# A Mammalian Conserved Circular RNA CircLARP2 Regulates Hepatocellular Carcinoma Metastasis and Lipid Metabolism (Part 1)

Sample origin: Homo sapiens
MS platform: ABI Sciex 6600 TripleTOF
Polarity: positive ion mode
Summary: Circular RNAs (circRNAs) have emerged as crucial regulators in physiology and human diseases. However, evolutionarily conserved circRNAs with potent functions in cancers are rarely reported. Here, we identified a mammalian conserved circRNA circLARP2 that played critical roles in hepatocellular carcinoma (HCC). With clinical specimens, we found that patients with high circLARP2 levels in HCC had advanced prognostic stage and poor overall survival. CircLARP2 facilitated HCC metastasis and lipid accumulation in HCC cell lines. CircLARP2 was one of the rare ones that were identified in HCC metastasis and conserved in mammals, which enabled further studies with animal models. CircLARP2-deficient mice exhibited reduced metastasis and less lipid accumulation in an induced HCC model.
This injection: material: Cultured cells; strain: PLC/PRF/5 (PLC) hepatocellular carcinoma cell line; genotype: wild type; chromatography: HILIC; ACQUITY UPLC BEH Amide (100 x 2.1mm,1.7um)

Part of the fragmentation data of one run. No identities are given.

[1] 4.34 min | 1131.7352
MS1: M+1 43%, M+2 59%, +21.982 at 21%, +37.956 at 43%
-----
1033.8206  34%
1033.7980  34%
1033.7528  84%
1033.6896  17%
935.7985  100%
935.7555  50%
933.8135  17%
933.7749  34%
875.7109  17%
864.7176  17%
864.7010  17%
837.8918  17%
837.7902  67%
837.7535  17%
835.8674  50%
835.8146  17%
835.7943  50%
835.7618  34%
766.7529  17%
766.7140  17%
764.7114  17%
739.8641  34%
739.8411  50%
739.7914  17%
737.8244  50%
737.8053  17%
668.7542  34%
666.7388  17%
639.8528  17%
530.8480  17%
472.8059  17%
-----

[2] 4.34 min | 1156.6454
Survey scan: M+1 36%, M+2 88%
-----
1058.7379  11%
1058.6693  11%
1058.6327  16%
1058.5824  5%
960.7968  5%
960.7794  21%
960.7053  90%
960.6574  45%
900.7167  11%
900.6745  5%
900.6407  5%
898.7272  5%
898.6766  5%
862.6981  100%
822.7803  5%
802.9370  5%
802.7339  11%
802.6782  5%
800.7048  5%
764.7581  67%
764.7347  56%
731.8781  5%
666.7860  21%
666.7606  26%
666.6771  5%
626.8142  5%
602.7775  5%
568.8043  5%
568.7540  5%
530.8383  5%
528.8619  5%
528.8297  5%
405.9722  5%
372.8290  5%
334.8966  5%
332.8964  11%
-----

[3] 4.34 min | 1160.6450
-----
1062.6600  24%
1002.5906  24%
964.9305  24%
964.7777  24%
964.6860  97%
964.6424  35%
962.7448  35%
962.7230  47%
962.6707  35%
866.9214  12%
866.8759  12%
866.8056  12%
866.7311  82%
866.7021  89%
866.6691  47%
865.6931  24%
864.7506  47%
864.6969  35%
864.6680  24%
862.7104  24%
769.0270  24%
768.9763  100%
768.9490  47%
768.9257  24%
768.7192  47%
768.6841  24%
766.7451  59%
697.9189  35%
697.8818  35%
671.0309  24%
670.9691  24%
670.7507  24%
668.7650  24%
668.7469  24%
626.8107  24%
334.8863  12%
-----

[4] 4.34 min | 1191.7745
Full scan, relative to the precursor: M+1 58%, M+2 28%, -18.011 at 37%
-----
995.8610  100%
995.7990  67%
995.7635  67%
995.6970  67%
993.8488  67%
993.8222  67%
935.8028  67%
897.9312  67%
897.8848  67%
897.8470  100%
897.8301  67%
897.8007  67%
895.8774  67%
895.8438  67%
799.7666  67%
799.7269  33%
797.8721  33%
797.8404  33%
795.8967  33%
795.8253  33%
701.8744  67%
699.9175  100%
699.8878  100%
699.8581  67%
697.9041  33%
630.8348  33%
630.8137  33%
626.8423  33%
603.8992  33%
601.9290  67%
601.8808  33%
599.9311  33%
599.9001  33%
530.8350  33%
528.8490  67%
430.8677  33%
-----

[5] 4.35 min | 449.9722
-----
281.0240  4%
281.0122  14%
253.9860  4%
156.0422  100%
156.0123  3%
112.0558  11%
96.9604  4%
-----

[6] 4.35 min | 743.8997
-----
548.0929  50%
503.8827  25%
477.0253  25%
476.9762  25%
475.0446  25%
450.0891  25%
450.0712  100%
450.0294  25%
449.9967  50%
449.9669  25%
449.9370  25%
449.9013  25%
445.8983  25%
430.8643  25%
406.8215  25%
379.0487  50%
379.0104  25%
378.9831  25%
378.9639  25%
377.0760  50%
377.0596  75%
352.0020  75%
332.8908  50%
305.9857  50%
281.0169  25%
281.0004  50%
234.9256  25%
234.9105  25%
210.0104  50%
208.0154  75%
208.0012  50%
176.8667  25%
156.0492  100%
156.0387  75%
156.0246  25%
136.9372  25%
-----

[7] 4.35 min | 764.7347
-----
568.7533  13%
470.8458  11%
470.8031  55%
437.9432  3%
403.9413  3%
372.8285  100%
332.9036  5%
310.8225  3%
274.8720  3%
274.8557  3%
234.9212  5%
176.8947  3%
176.8742  36%
-----

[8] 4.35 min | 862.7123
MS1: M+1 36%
-----
804.6730  5%
666.8069  20%
666.7779  40%
666.7271  20%
568.7902  61%
568.7700  100%
566.7945  5%
530.8732  5%
508.8091  5%
470.8061  82%
470.7756  45%
437.9667  5%
372.8394  58%
332.9011  5%
332.8908  10%
234.9191  15%
176.8686  15%
136.9389  10%
-----

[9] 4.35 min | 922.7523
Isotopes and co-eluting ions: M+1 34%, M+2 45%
-----
764.7104  5%
726.8412  3%
726.7957  3%
726.7767  5%
666.7452  10%
664.6750  3%
655.7783  3%
628.8698  16%
628.8380  53%
627.8235  8%
627.7849  3%
626.8275  21%
626.8064  33%
568.8203  3%
568.7600  8%
530.8376  100%
529.8732  3%
529.8474  8%
529.8150  3%
528.8451  66%
528.7934  5%
470.8183  3%
470.7970  5%
470.7634  3%
432.9085  5%
432.8559  26%
431.8712  3%
430.8730  16%
429.5178  3%
372.8231  3%
334.8962  22%
333.9043  5%
332.8882  41%
236.9091  5%
234.9169  10%
136.9323  3%
-----

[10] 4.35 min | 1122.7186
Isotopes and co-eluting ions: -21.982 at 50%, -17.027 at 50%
-----
1002.6027  33%
924.7524  33%
828.9781  33%
824.7797  33%
806.6873  33%
766.7441  33%
726.7616  33%
632.8545  33%
632.8051  33%
630.8270  33%
630.8094  67%
630.7811  33%
628.8380  33%
628.8134  67%
628.7922  67%
626.7958  33%
530.8635  33%
528.8451  100%
403.9639  33%
334.8936  33%
208.0093  33%
-----

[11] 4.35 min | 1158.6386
-----
1060.6990  37%
1060.6670  24%
1060.5938  18%
1000.6859  18%
1000.6548  18%
1000.6193  18%
1000.5926  18%
962.6957  97%
960.7608  12%
960.7433  18%
960.7085  18%
960.6693  24%
902.6397  12%
864.8033  12%
864.7083  100%
862.7713  24%
862.7342  18%
862.7177  49%
862.6764  24%
862.6475  12%
804.7050  24%
766.7675  30%
766.7247  58%
764.7571  18%
764.7144  24%
668.7497  24%
666.7634  18%
666.7344  12%
666.7126  12%
599.9476  12%
570.7859  12%
568.7633  12%
430.8993  6%
374.8091  6%
332.8959  6%
208.0053  6%
-----

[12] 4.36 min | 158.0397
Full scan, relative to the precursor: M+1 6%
-----
114.0429  2%
84.0841  2%
40.9597  100%
40.8384  4%
-----
